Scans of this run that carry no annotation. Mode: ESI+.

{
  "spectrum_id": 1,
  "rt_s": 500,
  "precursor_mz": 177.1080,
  "moz": [101.002,102.006,102.046,105.069,106.034,106.999,112.021,115.053,116.057,117.005,117.068,118.073,119.001,120.080,122.083,123.042,127.052,128.060,129.051,129.066,134.956,135.055,135.089,139.035,145.066,151.057,152.061,153.068,154.077,155.059,155.081,156.062,156.086,164.062,165.071,165.091],
  "int": [0.388,0.151,0.176,0.151,0.164,0.182,0.194,0.873,0.388,0.151,0.994,0.303,0.170,0.194,0.242,0.212,0.133,1.000,0.146,0.182,0.176,0.158,0.230,0.158,0.224,0.158,0.545,0.545,0.497,0.563,0.255,0.151,0.206,0.146,0.467,0.158]
}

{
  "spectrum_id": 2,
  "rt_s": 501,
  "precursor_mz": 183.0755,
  "moz": [95.048,97.968,102.045,103.053,105.044,115.053,116.058,126.045,127.053,128.061,129.044,129.069,130.072,139.054,140.060,141.069,142.075,145.064,151.054,152.062,153.069,154.076,155.060,155.085,156.062,156.089,157.092,163.055,164.062,165.070,166.074,167.078,168.056,179.060,181.065],
  "int": [0.023,0.016,0.017,0.014,0.031,0.987,0.115,0.063,0.293,0.686,0.034,0.497,0.038,0.137,0.058,0.193,0.022,0.044,0.028,0.407,0.934,0.406,0.470,0.895,0.081,0.113,0.024,0.048,0.164,1.000,0.141,0.012,0.047,0.012,0.130]
}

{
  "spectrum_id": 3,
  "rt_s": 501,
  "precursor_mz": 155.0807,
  "moz": [95.049,101.037,102.046,103.052,105.043,115.053,116.058,117.068,125.039,126.046,127.053,127.078,128.061,129.044,129.069,130.073,139.053,141.070,142.077,145.064,146.067,150.045,151.054,152.062,153.069,155.085],
  "int": [0.053,0.039,0.056,0.024,0.084,0.841,0.066,0.013,0.025,0.124,0.466,0.011,1.000,0.027,0.444,0.060,0.045,0.035,0.042,0.081,0.011,0.015,0.081,0.622,0.942,0.578]
}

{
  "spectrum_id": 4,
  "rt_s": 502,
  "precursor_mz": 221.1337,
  "moz": [97.027,98.946,113.038,116.060,117.068,119.083,120.056,128.064,131.070,134.953,134.976,135.043,139.070,141.070,141.951,142.075,144.080,149.022,152.064,153.068,155.082,157.007,161.094,161.145,165.070,166.077,176.064,180.064,189.068,190.077,191.084,192.091,203.087,204.093,206.189,219.082],
  "int": [0.068,0.090,0.068,0.126,0.104,0.082,0.074,0.161,0.085,0.109,0.082,0.164,0.082,0.240,0.131,0.096,0.076,0.093,0.074,0.071,0.115,0.074,0.123,0.085,0.093,0.087,0.071,0.076,0.071,0.221,1.000,0.273,0.128,0.137,0.096,0.107]
}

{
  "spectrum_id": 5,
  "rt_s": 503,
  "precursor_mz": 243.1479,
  "moz": [98.058,103.053,105.070,107.047,115.054,117.070,120.082,123.041,128.063,129.069,131.085,135.044,135.079,137.058,141.068,149.058,152.061,153.070,154.075,155.085,165.070,166.077,167.085,181.102,183.079,193.066,194.075,195.080,195.117,197.064,198.221,211.074,212.083,213.090,241.054,241.121],
  "int": [0.329,0.224,0.207,0.738,0.476,0.519,0.414,0.204,0.329,0.464,0.180,0.584,0.207,0.137,0.385,0.199,0.332,0.286,0.257,0.373,0.560,0.361,0.178,0.332,0.238,0.151,0.139,0.185,0.199,0.185,0.231,0.519,1.000,0.365,0.154,0.185]
}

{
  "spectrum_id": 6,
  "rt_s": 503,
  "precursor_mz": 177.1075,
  "moz": [97.992,98.062,100.075,102.043,105.044,105.069,107.049,109.075,112.024,115.053,116.061,117.069,125.041,127.053,128.061,129.069,131.067,136.933,139.055,141.072,146.032,149.040,149.105,151.050,151.088,152.061,153.070,153.100,154.078,155.060,155.085,164.071,164.108,165.070,166.077,173.031],
  "int": [0.071,0.080,0.091,0.097,0.094,0.085,0.085,0.080,0.120,0.629,0.111,0.464,0.157,0.325,1.000,0.501,0.108,0.205,0.268,0.157,0.068,0.097,0.071,0.068,0.074,0.353,0.433,0.071,0.114,0.273,0.669,0.157,0.077,0.741,0.094,0.179]
}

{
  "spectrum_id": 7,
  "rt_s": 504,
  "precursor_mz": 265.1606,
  "moz": [95.048,95.083,105.032,115.052,116.058,123.044,128.015,128.060,129.067,130.071,132.090,135.027,137.025,140.031,141.069,147.080,150.090,153.066,155.086,156.088,158.104,165.070,166.075,167.084,168.035,168.085,186.029,191.085,192.095,197.043,198.045,199.041,200.062,201.058,203.083,225.095],
  "int": [0.083,0.068,1.000,0.251,0.077,0.165,0.075,0.219,0.073,0.130,0.069,0.066,0.214,0.079,0.118,0.081,0.071,0.101,0.310,0.148,0.069,0.186,0.312,0.086,0.068,0.086,0.143,0.163,0.084,0.068,0.069,0.098,0.176,0.137,0.079,0.116]
}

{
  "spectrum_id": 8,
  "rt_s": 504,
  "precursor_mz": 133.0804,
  "moz": [102.046,103.054,105.068,114.854,115.052,115.995,117.065,128.062,129.066,130.071,131.087],
  "int": [0.138,0.234,0.473,0.223,0.223,0.048,0.074,1.000,0.346,0.144,0.122]
}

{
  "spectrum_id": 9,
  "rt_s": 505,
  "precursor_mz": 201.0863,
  "moz": [95.048,103.053,105.043,105.069,115.053,116.059,117.069,118.072,127.054,128.061,129.069,130.072,131.084,133.064,140.061,141.069,142.075,143.085,144.088,145.064,152.062,153.069,154.077,155.060,155.085,156.063,156.088,157.064,157.099,164.062,165.070,166.074,168.057,183.081,184.085,193.076],
  "int": [0.020,0.024,0.057,0.021,0.991,0.135,0.433,0.043,0.193,1.000,0.539,0.053,0.016,0.046,0.018,0.212,0.034,0.434,0.043,0.053,0.127,0.539,0.281,0.302,0.993,0.021,0.128,0.015,0.018,0.015,0.262,0.037,0.017,0.122,0.024,0.020]
}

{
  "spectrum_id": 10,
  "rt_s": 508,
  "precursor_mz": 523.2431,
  "moz": [99.078,102.066,103.074,105.031,109.074,111.071,115.071,117.091,124.080,131.072,133.085,134.090,135.071,137.061,144.076,146.093,155.098,166.089,168.106,173.095,177.113,178.112,188.103,189.041,193.108,199.094,210.116,219.125,221.139,241.123,242.126,243.123,281.117,349.176,419.225,481.265],
  "int": [0.069,0.790,0.031,0.046,0.030,0.052,0.042,0.115,0.607,0.050,1.000,0.092,0.041,0.041,0.180,0.237,0.151,0.069,0.076,0.036,0.328,0.030,0.079,0.033,0.041,0.052,0.057,0.047,0.041,0.134,0.041,0.030,0.044,0.032,0.043,0.032]
}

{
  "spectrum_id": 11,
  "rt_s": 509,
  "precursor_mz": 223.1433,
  "moz": [95.084,98.974,100.912,105.044,106.993,107.048,107.082,111.984,112.021,115.056,117.069,118.067,120.004,123.027,126.002,132.092,135.044,137.006,137.038,141.067,142.073,149.022,149.044,155.085,156.041,164.009,164.942,165.070,166.078,168.091,179.082,181.103,189.072,190.077,191.085,192.088],
  "int": [0.234,0.284,0.426,0.277,0.220,0.411,0.241,0.241,0.227,0.511,0.241,0.298,0.326,0.674,0.340,0.234,0.326,0.255,0.270,0.227,0.312,0.652,0.220,0.298,0.227,0.376,0.270,0.475,0.823,0.234,0.326,0.915,0.241,0.369,1.000,0.369]
}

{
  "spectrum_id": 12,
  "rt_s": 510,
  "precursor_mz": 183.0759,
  "moz": [96.077,97.968,100.931,101.005,105.041,106.064,113.069,114.040,115.054,116.057,116.968,118.071,118.941,121.029,122.056,126.967,127.973,128.061,128.936,129.069,130.034,136.100,139.054,141.073,143.084,145.065,152.064,152.907,153.070,154.076,155.061,155.085,165.070,166.071,168.056,181.064],
  "int": [0.142,0.077,0.092,0.104,0.116,0.101,0.074,0.074,1.000,0.163,0.083,0.092,0.089,0.089,0.074,0.166,0.074,0.819,0.077,0.409,0.098,0.116,0.098,0.080,0.193,0.089,0.125,0.083,0.475,0.398,0.131,0.605,0.501,0.181,0.243,0.086]
}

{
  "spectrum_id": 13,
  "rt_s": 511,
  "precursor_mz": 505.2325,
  "moz": [99.081,102.066,102.093,107.068,111.072,113.058,124.080,125.078,131.069,133.085,134.088,135.091,136.092,137.061,144.079,146.092,155.098,157.120,159.102,160.044,166.091,173.095,175.034,177.112,185.118,188.104,207.129,217.790,227.177,231.926,253.134,255.317,273.168,285.076,336.193,481.259],
  "int": [0.084,0.710,0.029,0.076,0.040,0.039,0.540,0.032,0.047,1.000,0.077,0.080,0.036,0.065,0.079,0.092,0.247,0.046,0.066,0.029,0.072,0.052,0.033,0.165,0.051,0.065,0.031,0.031,0.039,0.029,0.030,0.039,0.032,0.031,0.071,0.038]
}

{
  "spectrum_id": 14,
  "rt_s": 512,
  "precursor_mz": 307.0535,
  "moz": [95.085,106.064,107.083,111.041,118.064,120.997,124.066,128.059,130.060,134.958,135.091,136.095,136.974,141.144,143.083,143.983,148.020,152.945,152.975,154.158,154.984,158.083,163.110,181.119,199.179,202.028,203.154,209.117,227.178,237.114,248.175,249.179,276.155,280.956,283.156,285.195],
  "int": [0.061,0.181,0.031,0.058,0.338,0.033,0.032,0.028,0.029,0.056,1.000,0.082,0.094,0.029,0.031,0.029,0.034,0.035,0.033,0.033,0.048,0.039,0.033,0.033,0.218,0.044,0.057,0.184,0.051,0.052,0.057,0.051,0.032,0.035,0.029,0.034]
}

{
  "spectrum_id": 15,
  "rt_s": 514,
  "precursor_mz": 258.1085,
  "moz": [95.084,101.949,105.068,111.042,113.059,115.054,116.056,117.069,118.073,129.069,131.049,131.086,134.954,141.067,143.086,153.068,153.088,154.955,155.049,157.065,157.103,168.045,171.082,173.060,178.079,179.085,180.080,182.100,197.060,197.101,212.106,226.085,227.089,254.080,255.086,256.086],
  "int": [0.038,0.169,0.100,0.201,0.086,0.473,0.105,1.000,0.087,0.358,0.076,0.057,0.085,0.090,0.039,0.094,0.044,0.039,0.047,0.132,0.041,0.039,0.058,0.039,0.047,0.038,0.054,0.054,0.043,0.043,0.045,0.081,0.041,0.394,0.150,0.040]
}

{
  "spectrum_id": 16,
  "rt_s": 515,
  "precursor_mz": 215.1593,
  "moz": [95.083,98.017,98.060,106.072,107.060,112.027,113.035,113.070,114.091,115.053,117.069,124.100,127.084,129.069,134.954,136.078,136.934,136.967,138.015,138.130,139.129,142.074,143.047,152.059,153.064,154.071,156.056,157.034,165.070,172.109,184.128,189.066,191.085,192.095,198.186,211.141],
  "int": [0.177,0.099,0.237,0.138,0.125,0.142,0.151,0.108,0.228,0.280,0.112,0.151,0.138,0.323,0.263,0.147,0.112,0.164,0.155,0.138,0.194,0.151,0.142,0.116,0.138,0.358,0.164,0.134,0.172,0.142,0.108,0.129,1.000,0.129,0.116,0.401]
}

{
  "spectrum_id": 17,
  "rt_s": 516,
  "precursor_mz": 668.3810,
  "moz": [99.079,102.066,111.072,113.059,115.075,117.090,122.062,124.080,131.070,133.085,134.088,144.077,146.093,149.084,155.099,157.085,157.122,159.102,166.090,168.107,175.096,177.112,178.114,185.116,188.104,190.120,193.111,199.124,210.116,212.133,219.124,221.119,221.139,232.130,235.793,254.143],
  "int": [0.080,0.582,0.043,0.052,0.055,0.131,0.030,0.548,0.073,1.000,0.037,0.201,0.245,0.027,0.147,0.025,0.053,0.029,0.187,0.108,0.043,0.379,0.025,0.022,0.101,0.072,0.027,0.030,0.085,0.028,0.022,0.033,0.093,0.044,0.027,0.051]
}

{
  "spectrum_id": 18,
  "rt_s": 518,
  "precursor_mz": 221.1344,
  "moz": [97.965,101.949,107.085,115.053,116.972,117.069,118.042,121.064,128.059,129.006,129.070,134.956,135.925,136.927,140.018,140.107,146.995,148.048,149.022,149.042,150.038,152.061,162.016,163.038,165.068,165.094,177.168,177.955,181.102,189.070,190.078,191.086,191.107,192.091,193.037,203.145],
  "int": [0.123,0.170,0.146,0.231,0.118,0.113,0.198,0.264,0.160,0.137,0.137,0.481,0.132,0.137,0.175,0.127,0.156,0.118,0.321,0.141,0.118,0.127,0.175,0.151,0.448,0.156,0.123,0.127,0.217,0.146,0.212,1.000,0.118,0.566,0.113,0.127]
}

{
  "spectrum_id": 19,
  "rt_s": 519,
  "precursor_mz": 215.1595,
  "moz": [95.082,97.098,98.059,99.062,102.951,105.070,107.085,114.049,115.052,118.036,118.064,121.073,123.086,129.048,129.068,132.961,134.956,137.094,138.129,140.051,146.059,153.071,155.046,155.076,157.102,159.120,165.070,166.084,167.058,169.091,177.025,184.152,191.085,192.093,195.943,211.141],
  "int": [0.188,0.221,0.376,0.228,0.369,0.195,0.168,0.188,0.309,0.235,0.188,0.228,0.195,0.174,0.329,0.188,0.678,0.242,0.201,0.215,0.282,0.235,0.188,0.322,0.221,0.174,0.443,0.181,0.174,0.248,0.181,0.201,1.000,0.208,0.215,0.396]
}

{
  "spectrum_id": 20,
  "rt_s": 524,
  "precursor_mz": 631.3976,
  "moz": [99.079,102.066,103.072,111.072,113.059,115.074,117.090,124.080,131.069,133.085,134.088,144.076,146.094,155.098,157.122,159.101,166.090,168.106,175.097,177.112,178.118,188.104,190.119,193.112,199.095,199.126,210.117,221.120,221.138,232.128,243.153,254.142,265.163,327.196,328.198,627.355],
  "int": [0.141,0.594,0.027,0.034,0.049,0.081,0.170,0.499,0.066,1.000,0.061,0.181,0.232,0.120,0.073,0.026,0.168,0.089,0.021,0.361,0.029,0.116,0.022,0.047,0.023,0.030,0.087,0.027,0.075,0.030,0.022,0.034,0.026,0.301,0.054,0.030]
}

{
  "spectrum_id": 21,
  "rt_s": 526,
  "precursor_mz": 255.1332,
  "moz": [103.053,104.060,105.033,105.068,107.048,108.051,109.027,115.053,117.032,121.028,123.043,128.061,129.069,135.043,136.047,141.070,143.085,151.054,152.062,153.066,165.070,166.077,167.085,168.089,176.062,177.070,178.075,185.096,194.073,195.080,196.084,198.067,199.075,212.083,213.091,214.094],
  "int": [0.231,0.048,0.032,0.039,0.916,0.066,0.073,0.037,0.050,0.094,0.112,0.078,0.073,0.901,0.078,0.057,0.039,0.050,0.515,0.076,0.431,0.202,0.399,0.046,0.111,0.266,0.051,0.028,0.071,0.237,0.035,0.026,0.029,0.069,1.000,0.141]
}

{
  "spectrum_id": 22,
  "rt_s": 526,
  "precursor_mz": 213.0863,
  "moz": [95.048,98.058,103.053,104.061,105.032,105.045,105.068,107.048,108.051,109.027,115.054,117.032,121.030,128.061,129.068,135.043,136.046,141.070,142.076,151.054,152.061,153.065,155.060,165.070,166.076,167.084,176.062,177.069,178.074,183.081,183.146,194.073,195.080,197.061,211.074,211.144],
  "int": [0.047,0.050,0.270,0.045,0.044,0.043,0.042,1.000,0.081,0.102,0.096,0.029,0.040,0.153,0.068,0.349,0.029,0.111,0.041,0.087,0.675,0.052,0.024,0.575,0.160,0.167,0.187,0.126,0.050,0.024,0.025,0.058,0.059,0.050,0.027,0.030]
}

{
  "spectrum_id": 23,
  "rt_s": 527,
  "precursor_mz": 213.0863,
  "moz": [95.047,103.053,104.059,105.043,105.067,107.048,108.051,109.027,115.053,117.068,121.027,128.061,129.069,135.043,136.048,141.069,142.076,143.084,151.053,152.062,153.065,154.074,165.070,166.076,167.086,168.088,169.066,176.062,177.069,178.075,179.059,183.081,194.073,195.080,197.061,211.076],
  "int": [0.033,0.318,0.109,0.079,0.026,1.000,0.075,0.067,0.106,0.030,0.087,0.165,0.074,0.466,0.032,0.128,0.048,0.045,0.091,0.599,0.091,0.021,0.666,0.206,0.201,0.042,0.039,0.178,0.177,0.036,0.040,0.022,0.062,0.080,0.040,0.030]
}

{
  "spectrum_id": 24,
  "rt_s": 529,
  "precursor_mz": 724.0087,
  "moz": [99.080,101.094,102.066,115.075,117.090,124.081,133.085,134.087,144.079,145.016,146.094,155.099,157.122,166.090,168.106,175.097,177.113,188.102,193.110,199.127,201.111,210.117,213.090,221.140,232.129,233.070,251.155,255.137,271.113,522.470,623.991,635.357,717.410,721.238,721.405,721.615],
  "int": [0.116,0.049,0.416,0.104,0.200,0.476,1.000,0.065,0.171,0.050,0.245,0.189,0.061,0.186,0.105,0.064,0.478,0.072,0.122,0.074,0.050,0.094,0.114,0.079,0.088,0.056,0.063,0.079,0.053,0.050,0.050,0.055,0.075,0.059,0.079,0.058]
}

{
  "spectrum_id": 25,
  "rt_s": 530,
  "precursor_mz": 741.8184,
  "moz": [99.080,102.066,113.058,117.089,122.064,122.081,124.080,133.085,144.077,146.094,155.099,157.120,157.137,166.090,168.107,177.112,179.097,188.103,190.120,213.093,221.137,232.130,235.791,254.139,255.138,258.163,724.404,724.744,738.821,739.034,739.090,739.222,739.259,739.423,739.586,741.824],
  "int": [0.124,0.500,0.064,0.213,0.057,0.075,0.501,1.000,0.136,0.267,0.241,0.156,0.057,0.197,0.174,0.353,0.064,0.135,0.064,0.078,0.122,0.059,0.062,0.077,0.083,0.115,0.058,0.069,0.065,0.095,0.090,0.106,0.101,0.152,0.087,0.163]
}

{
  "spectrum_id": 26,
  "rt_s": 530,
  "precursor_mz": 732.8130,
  "moz": [99.079,102.066,115.077,117.090,124.080,131.069,133.085,134.090,144.075,146.092,155.098,157.123,164.094,166.088,168.109,175.093,177.113,188.102,190.119,199.126,207.053,214.136,221.137,243.150,255.140,285.155,305.674,311.849,642.395,648.753,706.033,708.064,717.746,729.817,729.912,730.421],
  "int": [0.136,0.476,0.066,0.194,0.339,0.135,1.000,0.101,0.122,0.182,0.182,0.065,0.054,0.075,0.064,0.074,0.368,0.121,0.062,0.085,0.069,0.053,0.119,0.057,0.112,0.094,0.057,0.061,0.060,0.053,0.059,0.053,0.060,0.076,0.061,0.073]
}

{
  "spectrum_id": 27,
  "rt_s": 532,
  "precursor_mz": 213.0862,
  "moz": [98.043,98.058,103.054,104.060,107.048,108.051,109.026,114.088,115.053,117.979,121.029,128.062,129.068,135.043,141.070,143.083,151.054,152.061,153.066,154.073,165.069,166.077,167.085,168.088,176.062,177.070,178.075,179.060,183.078,183.149,194.073,195.079,197.060,198.068,211.143,213.090],
  "int": [0.043,0.210,0.317,0.166,1.000,0.142,0.083,0.055,0.146,0.069,0.085,0.093,0.077,0.572,0.118,0.064,0.101,0.525,0.117,0.165,0.648,0.415,0.253,0.062,0.172,0.170,0.043,0.057,0.064,0.074,0.073,0.090,0.100,0.069,0.067,0.135]
}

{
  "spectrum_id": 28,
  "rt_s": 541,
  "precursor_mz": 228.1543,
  "moz": [98.058,100.993,102.928,107.058,109.002,109.100,110.021,110.107,110.995,119.024,120.088,125.001,125.071,127.110,128.938,130.001,132.058,133.105,143.006,147.998,152.143,153.152,155.005,155.998,157.000,159.056,161.997,163.017,172.009,181.066,181.099,181.121,182.154,183.155,189.013,204.092],
  "int": [0.261,0.107,0.091,0.160,0.104,0.214,0.094,0.107,0.123,0.101,0.094,0.239,0.292,0.421,0.126,0.097,0.094,0.101,0.186,0.211,1.000,0.135,0.120,0.104,0.151,0.120,0.145,0.097,0.154,0.123,0.132,0.116,0.632,0.116,0.110,0.104]
}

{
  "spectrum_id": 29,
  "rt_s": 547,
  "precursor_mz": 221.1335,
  "moz": [95.083,97.945,101.948,102.014,104.046,105.032,105.046,107.054,118.996,121.037,121.065,128.943,128.965,132.082,134.002,134.956,137.121,141.066,142.039,146.058,146.100,147.075,148.036,148.066,152.989,165.055,165.070,181.064,190.075,191.085,191.139,192.090,193.097,194.020,203.086,204.093],
  "int": [0.120,0.111,0.369,0.156,0.173,0.204,0.111,0.142,0.124,0.102,0.129,0.142,0.102,0.160,0.164,0.271,0.116,0.156,0.129,0.102,0.218,0.151,0.156,0.124,0.138,0.138,0.347,0.147,0.289,1.000,0.116,0.422,0.236,0.102,0.164,0.355]
}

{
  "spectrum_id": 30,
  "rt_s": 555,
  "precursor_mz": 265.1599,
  "moz": [103.054,105.033,105.068,107.048,109.027,115.054,117.032,117.068,121.028,123.044,128.061,129.069,135.043,136.047,141.070,143.085,151.053,152.062,153.069,155.049,157.101,165.070,166.076,167.085,176.062,177.069,178.079,185.096,194.072,195.081,196.085,199.077,212.084,213.091,214.095,239.110],
  "int": [0.128,0.023,0.027,0.504,0.069,0.022,0.024,0.016,0.079,0.060,0.019,0.047,0.817,0.025,0.038,0.044,0.018,0.196,0.027,0.019,0.018,0.150,0.077,0.199,0.050,0.121,0.022,0.017,0.022,0.132,0.014,0.051,0.016,1.000,0.061,0.017]
}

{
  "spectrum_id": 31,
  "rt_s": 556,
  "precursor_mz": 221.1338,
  "moz": [95.085,97.064,98.103,103.924,103.961,105.040,115.023,115.055,116.058,118.924,118.945,119.081,121.099,129.068,132.023,133.106,136.957,139.028,141.013,145.067,147.013,148.034,150.974,153.971,154.065,161.053,161.951,162.092,166.066,167.029,175.089,188.102,189.071,191.086,192.094,204.096],
  "int": [0.263,0.144,0.144,0.359,0.150,0.150,0.138,0.275,0.150,0.210,0.605,0.192,0.162,0.245,0.144,0.144,0.228,0.204,0.168,0.132,0.222,0.138,0.186,0.192,0.162,0.150,0.156,0.132,0.192,0.168,0.132,0.251,0.168,1.000,0.311,0.270]
}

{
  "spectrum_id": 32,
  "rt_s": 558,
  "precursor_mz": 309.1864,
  "moz": [95.084,97.009,103.052,104.048,105.070,107.049,109.010,109.039,115.053,117.069,121.011,123.026,126.037,127.053,128.061,129.069,130.077,131.079,134.017,135.026,136.029,136.972,138.037,147.026,148.033,149.037,150.035,152.946,155.061,161.042,162.047,163.058,190.069,196.043,236.069,264.106],
  "int": [0.013,0.019,0.042,0.016,0.050,0.014,0.234,0.013,0.182,0.038,0.016,0.101,0.020,0.024,0.194,0.554,1.000,0.074,0.127,0.630,0.038,0.045,0.013,0.071,0.076,0.014,0.018,0.018,0.056,0.239,0.037,0.072,0.017,0.024,0.014,0.019]
}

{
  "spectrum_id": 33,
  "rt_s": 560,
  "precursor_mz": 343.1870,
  "moz": [97.071,98.982,105.035,115.053,115.104,117.069,125.024,128.071,130.065,131.070,133.030,134.955,135.942,138.967,152.968,159.070,160.077,165.021,170.079,174.116,176.005,211.000,217.160,220.088,236.997,240.227,255.048,259.044,268.265,282.280,283.284,283.303,292.100,300.156,317.145,343.191],
  "int": [0.028,0.027,0.027,0.040,0.030,0.046,0.030,0.051,0.023,0.036,0.043,0.118,0.028,0.026,0.024,0.025,0.031,0.023,0.046,0.039,0.024,0.023,0.024,0.025,0.028,0.031,0.027,0.038,0.029,0.086,0.032,0.025,0.026,0.025,0.027,1.000]
}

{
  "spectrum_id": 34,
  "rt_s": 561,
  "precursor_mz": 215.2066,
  "moz": [96.077,97.025,98.058,98.095,99.045,100.109,100.937,104.060,110.097,115.063,119.047,127.050,128.048,131.046,134.956,134.974,139.004,146.036,148.095,152.038,152.063,153.065,155.080,157.086,158.183,167.083,167.153,172.207,185.062,189.070,191.086,192.093,193.103,195.087,204.091,206.059],
  "int": [0.567,0.417,0.700,0.533,0.433,0.583,0.367,0.417,0.450,0.333,0.350,0.333,0.400,0.417,0.417,0.517,0.383,0.467,0.417,0.500,0.533,0.350,0.350,0.467,0.350,0.367,0.367,0.533,0.400,0.333,0.900,1.000,0.683,0.917,0.483,0.467]
}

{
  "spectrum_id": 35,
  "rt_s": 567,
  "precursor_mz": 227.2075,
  "moz": [95.085,97.101,103.004,108.077,108.916,109.101,113.962,114.010,115.064,116.974,123.010,125.070,128.104,128.945,128.962,129.070,133.954,140.937,149.127,152.040,152.141,154.943,170.061,173.059,181.094,182.155,184.207,185.122,185.209,189.064,190.161,192.094,199.227,202.077,203.090,204.094],
  "int": [0.189,0.228,0.217,0.150,0.167,0.156,0.200,0.167,0.172,0.200,0.178,0.194,0.156,0.161,0.217,0.144,0.178,0.200,0.128,0.161,0.300,0.178,0.128,0.172,0.233,0.139,1.000,0.167,0.150,0.183,0.139,0.417,0.161,0.467,0.300,0.150]
}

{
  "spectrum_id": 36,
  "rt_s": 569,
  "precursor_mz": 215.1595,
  "moz": [96.959,98.057,99.066,100.023,105.032,106.033,108.002,109.087,114.090,115.054,115.925,116.060,119.084,120.082,122.072,123.041,124.006,125.021,125.070,127.034,131.987,136.044,142.039,153.078,154.075,161.084,167.073,175.948,177.067,178.129,183.151,190.079,191.086,191.110,192.096,213.079],
  "int": [0.162,0.397,0.145,0.123,0.218,0.117,0.129,0.151,0.307,0.173,0.145,0.173,0.134,0.156,0.156,0.302,0.123,0.123,0.196,0.123,0.162,0.151,0.140,0.123,0.129,0.196,0.129,0.117,0.168,0.134,0.257,0.179,1.000,0.151,0.363,0.145]
}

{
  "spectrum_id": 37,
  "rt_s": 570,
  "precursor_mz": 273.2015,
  "moz": [103.052,105.032,105.069,117.004,117.069,121.101,122.940,123.044,124.045,128.062,129.071,131.083,135.043,136.975,137.061,141.023,141.070,142.048,144.078,148.058,149.060,153.069,154.075,158.005,161.061,166.063,167.083,173.059,179.085,184.097,213.079,215.106,216.113,218.188,224.123,228.093],
  "int": [0.165,1.000,0.717,0.140,0.401,0.118,0.147,0.448,0.215,0.262,0.129,0.172,0.140,0.204,0.247,0.111,0.280,0.122,0.222,0.172,0.190,0.115,0.136,0.108,0.136,0.183,0.108,0.244,0.125,0.108,0.115,0.373,0.147,0.129,0.108,0.136]
}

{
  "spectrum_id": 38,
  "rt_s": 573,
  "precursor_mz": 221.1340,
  "moz": [95.049,96.934,97.959,98.895,101.941,105.067,111.077,114.046,118.040,119.047,120.987,121.065,121.086,122.029,123.005,125.098,131.016,132.966,134.098,134.961,135.043,136.115,146.060,158.940,161.030,169.063,183.096,190.078,191.002,191.086,192.001,192.096,193.095,207.030,209.010,219.077],
  "int": [0.152,0.159,0.207,0.201,0.152,0.213,0.171,0.159,0.165,0.378,0.213,0.189,0.165,0.152,0.189,0.244,0.146,0.134,0.195,0.232,0.268,0.134,0.232,0.165,0.134,0.159,0.140,0.201,0.659,1.000,0.146,0.244,0.146,0.256,0.140,0.146]
}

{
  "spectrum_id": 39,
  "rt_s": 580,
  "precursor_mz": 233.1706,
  "moz": [95.087,102.091,104.946,105.032,105.068,113.963,114.086,117.027,119.005,119.046,121.024,125.045,125.070,126.136,127.054,133.053,136.969,139.045,141.979,142.041,144.058,144.914,155.106,160.004,163.087,163.998,181.097,189.989,191.080,192.088,202.077,204.090,205.104,218.120,221.094,225.018],
  "int": [0.317,0.367,0.317,0.300,0.350,0.500,0.317,0.517,0.350,0.283,0.383,0.467,1.000,0.367,0.383,0.450,0.283,0.333,0.300,0.400,0.333,0.350,0.333,0.300,0.317,0.317,0.467,0.317,0.800,0.400,0.667,0.467,0.400,0.400,0.317,0.483]
}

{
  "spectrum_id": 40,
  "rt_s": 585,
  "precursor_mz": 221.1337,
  "moz": [97.968,97.990,101.002,101.058,102.045,103.055,105.042,105.069,106.073,107.047,115.052,116.062,117.023,118.962,119.928,121.063,126.970,129.070,131.082,131.912,132.958,134.956,139.121,145.062,149.022,154.944,160.908,165.071,167.077,179.053,191.084,192.094,202.075,204.087,204.988,218.123],
  "int": [0.249,0.172,0.136,0.118,0.142,0.183,0.148,0.118,0.130,0.177,0.438,0.136,0.142,0.148,0.177,0.183,0.166,0.195,0.154,0.219,0.130,0.148,0.160,0.166,0.118,0.148,0.118,0.237,0.172,0.148,1.000,0.775,0.130,0.189,0.148,0.124]
}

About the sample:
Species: Photorhabdus or Xenorhabdus
Instrument: impact
Preparation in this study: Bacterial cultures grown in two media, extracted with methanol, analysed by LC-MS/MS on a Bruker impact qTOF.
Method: Bruker impact qTOF LC-MS/MS
Extract: methanol
Material: bacterial culture extract
Study: PhotoXeno Thai screen
